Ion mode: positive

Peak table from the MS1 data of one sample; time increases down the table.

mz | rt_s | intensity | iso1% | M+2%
154.986 | 671 | 2.8e1 | - | -
520.337 | 672 | 3.3e1 | - | -
137.973 | 672 | 5.1e0 | - | -
113.019 | 673 | 3.1e1 | - | -
182.986 | 674 | 4.9e1 | - | -
111.979 | 674 | 1.1e1 | - | -
147.063 | 674 | 5.1e0 | - | -
141.965 | 675 | 8.5e1 | - | -
165.981 | 675 | 1.7e1 | - | -
111.523 | 675 | 5.6e1 | - | -
130.002 | 675 | 1.0e1 | - | -
366.378 | 676 | 7.1e0 | - | -
142.985 | 676 | 1.5e1 | - | -
149.962 | 676 | 1.2e1 | - | -
169.979 | 676 | 1.2e1 | - | -
130.972 | 677 | 6.9e1 | - | -
113.967 | 677 | 4.6e1 | - | -
112.521 | 678 | 3.4e1 | - | -
108.969 | 678 | 3.0e0 | - | -
179.013 | 679 | 5.0e0 | - | -
110.021 | 680 | 8.6e1 | - | -
101.070 | 680 | 2.3e1 | - | -
158.001 | 680 | 2.1e1 | - | -
144.979 | 680 | 1.2e1 | - | -
159.971 | 680 | 2.1e1 | - | -
139.026 | 680 | 1.3e1 | - | -
109.017 | 680 | 6.1e0 | - | -
303.099 | 680 | 4.1e0 | - | -
141.964 | 681 | 8.5e1 | - | -
147.960 | 681 | 1.0e1 | - | -
202.942 | 681 | 3.0e0 | - | -
521.341 | 682 | 3.8e1 | - | -
113.017 | 682 | 3.0e1 | - | -
112.959 | 682 | 1.2e1 | - | -
478.305 | 682 | 6.2e1 | - | -
187.967 | 683 | 1.0e1 | - | -
100.512 | 683 | 4.6e1 | - | -
110.965 | 683 | 6.0e0 | - | -
102.511 | 684 | 3.0e0 | - | -
172.984 | 684 | 2.4e1 | - | -
